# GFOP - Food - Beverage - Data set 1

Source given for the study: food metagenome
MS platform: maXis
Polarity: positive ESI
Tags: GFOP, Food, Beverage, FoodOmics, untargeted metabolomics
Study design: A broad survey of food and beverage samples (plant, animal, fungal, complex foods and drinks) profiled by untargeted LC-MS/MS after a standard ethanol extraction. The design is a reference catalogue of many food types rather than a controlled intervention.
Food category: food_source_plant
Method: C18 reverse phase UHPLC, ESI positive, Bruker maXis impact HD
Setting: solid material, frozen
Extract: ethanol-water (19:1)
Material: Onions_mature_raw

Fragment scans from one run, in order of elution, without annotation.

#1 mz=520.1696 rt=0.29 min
88.0393 [466] | 89.0439 [35] | 127.0374 [36] | 132.0473 [50] | 160.0414 [58] | 178.0527 [1000] | 179.0552 [102] | 180.0508 [42] | 180.0668 [43]

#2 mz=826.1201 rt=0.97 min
188.0706 [225] | 189.0720 [45] | 203.0430 [86] | 205.0955 [169] | 206.1027 [51] | 622.0275 [1000] | 622.9830 [36] | 623.0311 [157] | 624.0321 [35] | 644.0209 [31]

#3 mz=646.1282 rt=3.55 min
303.0472 [80] | 325.0304 [147] | 377.0197 [94] | 395.0295 [169] | 487.0847 [1000] | 488.0860 [168] | 503.0497 [91] | 521.0602 [131] | 622.0295 [215] | 644.0124 [188]

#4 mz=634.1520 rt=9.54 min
223.0632 [48] | 225.0559 [40] | 287.0067 [68] | 300.0605 [59] | 301.0640 [68] | 356.0671 [82] | 357.0658 [108] | 358.0632 [73] | 361.0213 [43] | 634.1500 [1000]

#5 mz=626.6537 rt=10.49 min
190.9037 [126] | 456.9852 [64] | 478.9858 [57] | 541.0095 [136] | 542.0159 [48] | 559.0157 [73] | 622.0263 [50] | 623.0331 [1000] | 624.0364 [758] | 625.0510 [51]

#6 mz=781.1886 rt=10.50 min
223.0622 [58] | 225.0415 [43] | 299.0633 [86] | 300.0642 [47] | 301.0629 [47] | 355.0699 [111] | 356.0671 [89] | 357.0687 [137] | 361.0252 [47] | 781.1884 [1000]

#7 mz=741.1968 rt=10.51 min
149.0445 [337] | 167.0555 [261] | 225.0424 [254] | 239.0945 [297] | 299.0609 [1000] | 300.0627 [248] | 355.0706 [228] | 359.0292 [667] | 360.0314 [197] | 415.0380 [298]

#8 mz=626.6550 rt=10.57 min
190.9029 [185] | 284.8142 [57] | 540.0058 [77] | 541.0143 [129] | 559.0205 [58] | 622.0297 [82] | 622.9586 [75] | 623.0341 [1000] | 624.0336 [578] | 625.0294 [116]

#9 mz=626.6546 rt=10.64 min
190.9002 [109] | 393.9696 [57] | 479.0000 [55] | 540.0001 [52] | 541.0129 [170] | 542.0177 [55] | 622.0230 [82] | 623.0306 [1000] | 624.0320 [762] | 625.0344 [123]

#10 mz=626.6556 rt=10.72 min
190.9023 [114] | 393.9699 [56] | 476.9926 [60] | 478.9911 [67] | 540.0059 [61] | 541.0096 [153] | 560.0230 [54] | 623.0331 [1000] | 624.0353 [651] | 625.0303 [59]

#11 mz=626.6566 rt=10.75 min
190.9049 [110] | 456.9908 [61] | 540.0049 [66] | 541.0172 [144] | 622.0294 [55] | 623.0306 [1000] | 624.0363 [807] | 625.0434 [70]

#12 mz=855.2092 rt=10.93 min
223.0637 [138] | 285.0072 [107] | 299.0627 [185] | 300.0645 [97] | 355.0708 [400] | 356.0717 [256] | 357.0681 [291] | 359.0292 [133] | 361.0258 [98] | 855.2062 [1000]

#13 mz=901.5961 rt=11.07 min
87.0444 [34] | 533.3300 [33] | 899.6199 [31] | 901.5965 [1000]

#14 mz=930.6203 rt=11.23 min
64.9761 [24] | 87.0445 [41] | 533.3263 [27] | 591.3854 [29] | 649.4185 [24] | 707.4536 [24] | 928.1106 [38] | 928.1530 [45] | 928.6563 [34] | 930.6196 [1000]

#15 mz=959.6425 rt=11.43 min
87.0419 [29] | 157.1241 [29] | 475.2856 [68] | 533.3269 [29] | 649.4142 [38] | 707.4581 [37] | 765.4913 [34] | 957.1658 [34] | 957.6609 [35] | 959.6400 [1000]

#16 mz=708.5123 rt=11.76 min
495.2674 [610] | 496.2698 [230] | 551.3298 [978] | 552.3344 [329] | 607.3914 [1000] | 608.3981 [376] | 609.3991 [93] | 663.4548 [930] | 664.4586 [453] | 665.4643 [104]

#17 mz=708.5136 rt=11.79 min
439.2051 [123] | 495.2670 [703] | 496.2712 [222] | 551.3300 [908] | 552.3326 [311] | 607.3923 [1000] | 608.3953 [390] | 663.4564 [764] | 664.4587 [384] | 665.4653 [82]
